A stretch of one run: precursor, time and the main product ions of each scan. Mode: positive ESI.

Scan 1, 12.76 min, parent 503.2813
  65.004 = 1111
  90.976 = 1285
  105.867 = 1155
  107.970 = 1177
  127.146 = 1242
  184.975 = 1372
  189.089 = 1307
  230.045 = 1263
  233.082 = 1285
  243.941 = 1133
  245.113 = 1242
  306.994 = 1307
  320.863 = 1133
  359.127 = 1177
  371.230 = 1111
  381.302 = 1177
  399.244 = 1111
  457.281 = 1896
  458.240 = 1351
  458.277 = 1155
  501.426 = 1635
  503.280 = 10000

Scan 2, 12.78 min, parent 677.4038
  162.063 = 1414
  176.063 = 1019
  204.114 = 1414
  258.926 = 1081
  283.975 = 1143
  321.164 = 1060
  336.954 = 1081
  337.852 = 1039
  352.895 = 998
  381.757 = 1039
  390.991 = 1039
  407.747 = 1372
  457.360 = 1102
  482.512 = 1060
  496.281 = 1102
  532.851 = 1248
  538.400 = 1642
  607.389 = 1538
  608.875 = 1164
  669.495 = 1102
  671.023 = 1310
  677.402 = 10000

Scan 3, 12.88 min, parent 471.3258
  134.023 = 1083
  134.998 = 1381
  161.081 = 1316
  176.062 = 1401
  212.234 = 1252
  225.090 = 870
  234.002 = 1232
  278.936 = 977
  285.965 = 1125
  311.288 = 743
  336.977 = 1083
  337.082 = 764
  345.197 = 828
  411.171 = 722
  413.217 = 913
  427.297 = 1061
  429.288 = 743
  450.150 = 786
  468.495 = 807
  469.382 = 1953
  469.437 = 1359
  471.331 = 10000

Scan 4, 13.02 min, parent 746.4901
  80.053 = 1260
  86.095 = 1908
  125.038 = 1371
  261.178 = 1185
  398.719 = 1500
  495.212 = 1260
  495.268 = 2834
  496.265 = 2222
  497.338 = 1351
  518.307 = 1204
  537.397 = 1537
  551.162 = 1555
  551.326 = 5132
  552.330 = 2556
  553.339 = 1648
  598.343 = 1278
  607.393 = 10000
  608.392 = 3110
  609.393 = 1426
  663.450 = 6890
  664.457 = 5112
  712.468 = 1222

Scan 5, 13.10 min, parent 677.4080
  80.947 = 481
  85.105 = 422
  131.963 = 422
  227.954 = 448
  270.978 = 428
  279.711 = 448
  284.898 = 468
  307.094 = 422
  439.199 = 764
  448.369 = 428
  494.204 = 474
  495.262 = 6665
  495.335 = 468
  496.269 = 1014
  508.277 = 599
  551.327 = 10000
  552.328 = 2529
  607.390 = 5996
  608.391 = 2081
  663.453 = 4038
  664.451 = 975
  677.403 = 1133

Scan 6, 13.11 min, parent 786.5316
  87.046 = 1002
  90.982 = 1243
  117.091 = 1157
  122.099 = 1329
  124.086 = 10000
  125.085 = 2280
  125.100 = 950
  195.003 = 984
  226.949 = 1969
  270.741 = 1329
  288.996 = 1191
  310.918 = 1122
  379.913 = 950
  423.984 = 967
  449.300 = 1002
  467.967 = 1088
  533.322 = 1019
  537.391 = 950
  566.879 = 1053
  607.397 = 1036
  762.528 = 1226
  786.522 = 967

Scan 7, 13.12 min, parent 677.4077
  158.965 = 681
  176.060 = 632
  200.956 = 865
  208.950 = 622
  218.926 = 991
  226.949 = 826
  269.989 = 826
  290.926 = 622
  337.965 = 1069
  404.920 = 681
  439.200 = 2333
  495.265 = 7930
  495.325 = 1137
  496.269 = 1671
  551.328 = 10000
  552.334 = 2866
  552.465 = 632
  607.389 = 8203
  608.397 = 1379
  663.453 = 4189
  664.450 = 2313
  677.407 = 2847

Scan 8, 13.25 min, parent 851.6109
  130.101 = 1388
  139.149 = 1620
  216.950 = 1620
  235.239 = 1337
  253.243 = 1671
  259.917 = 2006
  301.117 = 2159
  387.022 = 1337
  410.861 = 1594
  420.882 = 1490
  423.968 = 1697
  442.776 = 1748
  513.170 = 1414
  525.342 = 1620
  551.502 = 10000
  551.588 = 1465
  552.501 = 3213
  582.760 = 1414
  589.739 = 1902
  651.775 = 1414
  775.544 = 1516
  851.608 = 2417

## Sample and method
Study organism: Homo sapiens
Acquired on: maXis
Preparation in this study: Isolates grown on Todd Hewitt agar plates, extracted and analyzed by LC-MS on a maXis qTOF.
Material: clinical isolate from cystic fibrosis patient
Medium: Todd Hewitt agar
Dataset: CF Strains Todd Hewitt Agar
Accession: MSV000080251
